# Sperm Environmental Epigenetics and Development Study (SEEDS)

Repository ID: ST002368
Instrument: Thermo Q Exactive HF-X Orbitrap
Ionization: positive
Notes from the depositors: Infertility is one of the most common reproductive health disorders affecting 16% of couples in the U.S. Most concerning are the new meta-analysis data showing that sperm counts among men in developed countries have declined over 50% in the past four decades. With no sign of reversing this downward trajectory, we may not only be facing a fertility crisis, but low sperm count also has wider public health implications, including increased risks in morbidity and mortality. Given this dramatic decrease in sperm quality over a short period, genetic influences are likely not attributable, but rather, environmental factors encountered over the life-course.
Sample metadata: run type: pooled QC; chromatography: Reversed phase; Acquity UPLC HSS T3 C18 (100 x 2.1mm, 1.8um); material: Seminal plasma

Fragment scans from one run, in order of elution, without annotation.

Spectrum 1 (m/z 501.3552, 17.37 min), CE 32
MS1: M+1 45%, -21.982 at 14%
strong (>30%): 501.356
weak (<5%): 109.025 113.058 147.042 149.022 150.029 234.135 337.312 375.326

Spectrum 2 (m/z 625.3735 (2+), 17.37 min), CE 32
strong (>30%): 264.268 712.228 730.241
medium (5-30%): 126.055 138.055 186.075 204.087 226.068 265.272 282.279 347.094 388.122 550.168 616.369 616.868 713.223 731.248 884.586

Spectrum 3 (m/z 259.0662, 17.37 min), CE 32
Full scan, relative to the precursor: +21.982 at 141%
strong (>30%): 185.030 215.040 245.051
medium (5-30%): 67.935 167.019 183.015 197.030 201.025 218.868 219.876 227.051
weak (<5%): 82.944 170.118 201.866 203.881 213.025 220.882 231.039

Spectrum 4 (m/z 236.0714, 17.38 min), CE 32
strong (>30%): 107.962 125.972 174.006 176.024
medium (5-30%): 51.941 80.948 83.930 105.034 108.960 119.951 127.969 130.943 175.999 189.958 193.999 207.969 208.047 221.954

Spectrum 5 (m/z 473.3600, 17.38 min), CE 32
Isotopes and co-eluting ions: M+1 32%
strong (>30%): 441.333 473.361
medium (5-30%): 455.348
weak (<5%): 80.948

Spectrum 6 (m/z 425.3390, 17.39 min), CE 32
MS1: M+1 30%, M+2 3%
strong (>30%): 425.339
weak (<5%): 365.198

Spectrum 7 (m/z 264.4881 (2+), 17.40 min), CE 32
strong (>30%): 227.451 227.952 234.459 236.457
medium (5-30%): 57.935 74.937 146.975 206.868 208.884 209.878 210.878 220.442 220.942 224.881 234.961 236.957 243.465 289.918

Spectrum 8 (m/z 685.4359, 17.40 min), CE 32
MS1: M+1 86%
strong (>30%): 685.434
weak (<5%): 80.948 184.076 250.255 302.794

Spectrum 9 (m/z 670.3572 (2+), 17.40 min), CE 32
strong (>30%): 158.961 167.621 184.073 387.284 636.369 636.848 1043.318 1315.891 1316.927 1317.940

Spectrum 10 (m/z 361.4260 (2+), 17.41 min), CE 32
strong (>30%): 80.948 90.977 99.815 127.915 186.984 286.397 302.795 304.978 312.978 342.996 346.932 349.399 488.232
medium (5-30%): 129.017

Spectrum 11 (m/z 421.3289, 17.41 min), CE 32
strong (>30%): 421.329
medium (5-30%): 80.948 90.976 149.023
weak (<5%): 70.075 150.026 158.964 309.354

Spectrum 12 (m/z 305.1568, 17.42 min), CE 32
strong (>30%): 218.868 220.884 305.158
medium (5-30%): 51.940 67.935 201.866 202.873 203.880 219.875 234.900 242.906 290.963
weak (<5%): 84.938 102.948 216.891 217.857 221.883 230.868

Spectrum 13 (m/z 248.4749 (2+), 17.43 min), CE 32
strong (>30%): 99.044 146.975 147.991 159.066 186.008 188.023 220.444 227.453 227.951 233.157 234.031
medium (5-30%): 115.075 189.009 193.997 203.025 236.458 277.594 289.914

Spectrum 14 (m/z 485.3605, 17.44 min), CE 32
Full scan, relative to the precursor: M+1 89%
strong (>30%): 99.080 313.955

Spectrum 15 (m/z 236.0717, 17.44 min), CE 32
strong (>30%): 107.962 108.959 125.971 130.943 174.006 175.998 176.023 207.967
medium (5-30%): 51.941 80.948 83.930 86.096 105.034 106.964 119.951 146.012 189.957 208.048

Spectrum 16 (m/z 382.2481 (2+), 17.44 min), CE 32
strong (>30%): 184.073 357.230 357.729
medium (5-30%): 86.096 125.000 259.001 293.152 294.160 300.158 356.728 366.734 373.743 468.217
weak (<5%): 57.070 93.070 264.269 279.138 293.653

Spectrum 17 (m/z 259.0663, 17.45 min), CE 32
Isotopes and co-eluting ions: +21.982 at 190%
strong (>30%): 185.029 215.040 245.051
medium (5-30%): 167.020 183.015 197.030 201.025 201.867 218.868 219.877 227.048 231.036
weak (<5%): 67.935 170.119 212.974 213.025 220.885 245.109

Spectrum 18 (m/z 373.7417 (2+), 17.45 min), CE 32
strong (>30%): 184.073 357.234 357.730
medium (5-30%): 86.096 125.000 259.002 264.268 284.265 293.152 294.156 348.242 356.719 358.231 366.731 373.738 468.220
weak (<5%): 93.070 104.107

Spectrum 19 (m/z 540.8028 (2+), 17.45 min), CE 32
strong (>30%): 264.268
medium (5-30%): 85.028 91.039 97.028 200.969 236.991 237.988 265.272 279.001 280.000 369.744 370.245 381.033 382.030 450.771 451.271 520.510 682.559

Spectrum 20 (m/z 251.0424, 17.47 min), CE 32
strong (>30%): 98.984 161.012 173.011 219.019
medium (5-30%): 57.936 85.066 99.081 116.985 143.001 158.996 174.993 191.025 193.085 210.877 212.889 226.884 237.013 251.041

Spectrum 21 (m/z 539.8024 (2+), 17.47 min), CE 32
strong (>30%): 264.268
medium (5-30%): 97.028 198.969 216.980 234.990 265.272 277.002 282.277 299.165 313.179 319.012 354.206 368.743 379.032 449.767 502.495 520.507 521.511

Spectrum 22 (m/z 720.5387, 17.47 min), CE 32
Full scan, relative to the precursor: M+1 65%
strong (>30%): 184.074 720.538
weak (<5%): 60.924 80.055 80.064 86.096 125.000 185.078 209.861 315.750

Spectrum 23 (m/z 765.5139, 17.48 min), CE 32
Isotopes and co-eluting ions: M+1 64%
strong (>30%): 86.096 146.983 184.075 514.461 638.446 697.518
medium (5-30%): 217.796 579.879 664.320

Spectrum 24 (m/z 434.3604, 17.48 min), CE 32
strong (>30%): 434.364
medium (5-30%): 64.067 80.948 86.097 90.977 117.951 184.074 237.079 241.104 302.791 418.194

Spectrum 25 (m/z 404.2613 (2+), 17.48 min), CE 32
strong (>30%): 80.948 113.948 184.074 302.781 576.190
medium (5-30%): 69.935 76.255 86.098 105.467 303.810 496.798 516.532

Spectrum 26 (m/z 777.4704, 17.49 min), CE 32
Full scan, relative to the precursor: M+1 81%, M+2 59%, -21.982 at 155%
strong (>30%): 184.073
medium (5-30%): 80.947 81.071 86.096 493.232

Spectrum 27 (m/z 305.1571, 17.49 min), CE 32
strong (>30%): 218.868 220.884 305.158
medium (5-30%): 51.940 67.935 201.866 202.873 203.880 219.875 234.900 242.906 290.963
weak (<5%): 84.938 216.890 217.857 221.883 230.868 232.884

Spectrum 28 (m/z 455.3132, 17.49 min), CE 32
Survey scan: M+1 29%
strong (>30%): 455.314
weak (<5%): 80.948 171.004 184.072 203.883 226.917 244.271 315.158 329.170 411.864

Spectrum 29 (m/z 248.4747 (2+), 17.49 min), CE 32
strong (>30%): 99.045 147.990 159.064 188.022 189.005 217.014 227.451 233.154 234.031 236.458
medium (5-30%): 146.973 175.988 186.007 186.996 200.061 220.446 227.950 235.020

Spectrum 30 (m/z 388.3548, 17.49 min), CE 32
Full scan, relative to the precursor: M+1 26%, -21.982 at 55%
strong (>30%): 388.355
weak (<5%): 80.948

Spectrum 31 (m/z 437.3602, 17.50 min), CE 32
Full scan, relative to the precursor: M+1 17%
strong (>30%): 437.359
weak (<5%): 184.073 405.335

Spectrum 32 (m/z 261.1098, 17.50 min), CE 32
strong (>30%): 202.868 217.037 220.879 247.051
medium (5-30%): 67.935 74.097 102.948 187.029 218.868 219.875

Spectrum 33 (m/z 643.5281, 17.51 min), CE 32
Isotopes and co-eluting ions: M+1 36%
strong (>30%): 643.532
medium (5-30%): 126.055 138.055 144.067 186.077 204.088
weak (<5%): 58.043 84.044 279.003 302.793 522.525

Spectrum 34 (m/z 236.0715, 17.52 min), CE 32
strong (>30%): 107.961 125.972 174.006 176.022
medium (5-30%): 51.940 80.948 82.945 83.930 106.963 108.959 119.951 121.978 127.968 130.944 175.996 189.957 207.967 221.955

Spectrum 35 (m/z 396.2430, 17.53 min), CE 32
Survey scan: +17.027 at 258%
strong (>30%): 311.207 396.248
medium (5-30%): 58.066 80.948 86.095 128.921 155.963 159.126 171.994 184.075 186.010 190.005 204.019 240.057 340.215 370.741 371.236 394.229

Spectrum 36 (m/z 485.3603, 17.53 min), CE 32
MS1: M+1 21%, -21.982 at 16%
strong (>30%): 485.361
weak (<5%): 53.925 53.932 80.948 313.956

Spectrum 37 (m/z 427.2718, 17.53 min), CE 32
strong (>30%): 80.947 170.996 185.009 189.005 203.022 391.860 393.227 395.243
medium (5-30%): 68.887 124.030 174.990 209.086 399.783

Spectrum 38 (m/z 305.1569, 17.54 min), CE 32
strong (>30%): 218.868 220.884 305.158
medium (5-30%): 51.940 67.935 201.866 202.873 203.880 216.890 219.875 234.900 242.905 290.963
weak (<5%): 84.938 102.948 217.857 221.886 230.867

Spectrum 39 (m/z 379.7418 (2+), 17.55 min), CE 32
strong (>30%): 184.074 370.737
medium (5-30%): 86.096 125.000 259.002 262.252 370.237 371.237 379.745
weak (<5%): 60.081 102.092 104.107 185.077 251.122 260.238 318.171 496.247 556.403

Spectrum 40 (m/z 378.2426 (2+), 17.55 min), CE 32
strong (>30%): 184.073 369.238 369.740
medium (5-30%): 86.096 250.617 256.003 262.253 368.741
weak (<5%): 55.055 81.070 93.070 104.107 196.930 237.994 250.120 255.008 349.408 349.907

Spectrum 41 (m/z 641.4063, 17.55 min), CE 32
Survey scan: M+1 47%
strong (>30%): 641.402
weak (<5%): 401.196 473.214

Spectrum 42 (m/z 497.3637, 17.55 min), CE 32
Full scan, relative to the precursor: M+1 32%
strong (>30%): 80.948 302.789 422.829 433.889 451.902 454.896 455.883 468.907 469.904
medium (5-30%): 199.146

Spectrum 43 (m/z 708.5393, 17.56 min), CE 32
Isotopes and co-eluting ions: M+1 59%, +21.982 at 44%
strong (>30%): 708.539
weak (<5%): 80.027 184.073 203.052 227.197 550.136

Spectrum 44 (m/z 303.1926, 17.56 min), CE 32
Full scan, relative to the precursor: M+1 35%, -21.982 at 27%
strong (>30%): 200.880 216.875 218.890 244.889 274.907 275.853 303.189
medium (5-30%): 80.947 199.873 201.886 202.884 219.881 232.893 256.893 271.043 271.153 274.842 288.971

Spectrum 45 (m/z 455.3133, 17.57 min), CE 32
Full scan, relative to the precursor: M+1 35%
strong (>30%): 455.317
weak (<5%): 102.045 135.082 184.075 203.882 217.859 302.780 315.156 411.863

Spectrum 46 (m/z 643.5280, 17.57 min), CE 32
strong (>30%): 643.532
medium (5-30%): 611.419
weak (<5%): 71.499

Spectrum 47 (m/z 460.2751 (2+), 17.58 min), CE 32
strong (>30%): 264.268
medium (5-30%): 85.028 91.039 97.029 127.039 176.969 236.991 237.988 252.269 265.271 279.998 282.279 322.009 339.205 381.031 382.032 399.218 520.511

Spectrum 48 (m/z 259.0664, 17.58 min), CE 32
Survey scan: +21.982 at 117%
strong (>30%): 185.029 215.040 245.051
medium (5-30%): 67.935 167.019 197.028 201.026 201.867 218.868 219.876 227.050
weak (<5%): 51.940 170.118 183.014 203.882 213.028 220.883 231.039

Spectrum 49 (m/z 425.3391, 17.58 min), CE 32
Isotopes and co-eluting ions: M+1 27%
strong (>30%): 425.339
medium (5-30%): 281.136 302.790 365.194

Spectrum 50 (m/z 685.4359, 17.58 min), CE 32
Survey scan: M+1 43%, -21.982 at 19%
strong (>30%): 685.435
weak (<5%): 79.107 140.149 146.984 184.073 302.809 560.497 561.507

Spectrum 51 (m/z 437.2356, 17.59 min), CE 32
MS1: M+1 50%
strong (>30%): 437.234
weak (<5%): 132.955 179.097 184.075

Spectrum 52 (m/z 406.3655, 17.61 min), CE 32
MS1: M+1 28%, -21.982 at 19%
strong (>30%): 406.362
medium (5-30%): 184.073 380.744
weak (<5%): 80.948 115.847 258.999 342.202 360.207

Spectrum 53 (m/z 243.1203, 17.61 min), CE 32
strong (>30%): 105.034 196.975 220.884
medium (5-30%): 51.940 67.935 100.112 140.984 164.996 168.980 202.873 206.962 208.975 210.988 214.987 218.871 224.970 228.999 229.999

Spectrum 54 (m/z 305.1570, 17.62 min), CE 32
strong (>30%): 218.868 220.884 305.158
medium (5-30%): 51.940 67.935 201.865 202.873 203.880 216.890 219.875 234.900 242.905 290.962
weak (<5%): 84.938 102.948 221.885 230.866 232.881

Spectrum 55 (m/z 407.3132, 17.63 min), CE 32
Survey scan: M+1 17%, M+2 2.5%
strong (>30%): 407.313
weak (<5%): 80.948 123.069 302.809

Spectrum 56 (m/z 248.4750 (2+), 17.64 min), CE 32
strong (>30%): 146.976 159.065 186.007 188.022 189.007 220.445 227.452 227.955 233.156 234.030 236.457
medium (5-30%): 99.044 99.079 102.949 147.990 216.019 220.036 235.016

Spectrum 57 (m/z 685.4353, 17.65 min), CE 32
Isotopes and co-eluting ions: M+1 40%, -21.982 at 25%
strong (>30%): 685.434
weak (<5%): 86.097 302.788 520.962 560.487

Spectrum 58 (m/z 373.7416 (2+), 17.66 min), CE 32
strong (>30%): 184.073 284.268
medium (5-30%): 80.948 86.096 90.977 104.107 259.003 283.262 293.144 306.943 312.934 324.951 360.206 364.241 364.736 365.240 373.743 496.238

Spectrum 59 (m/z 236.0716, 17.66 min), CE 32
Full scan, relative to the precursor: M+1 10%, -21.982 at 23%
strong (>30%): 107.962 125.972 174.006 176.022
medium (5-30%): 51.940 80.947 83.930 90.976 105.033 106.963 108.959 127.967 130.943 175.996 181.926 189.955 207.967 221.954

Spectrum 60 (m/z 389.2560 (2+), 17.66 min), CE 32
strong (>30%): 184.073 364.737
medium (5-30%): 86.096 93.070 125.000 258.999 286.144 287.151 293.151 363.735 364.238 373.745 380.756 389.258 496.249
weak (<5%): 104.107 250.253 286.648
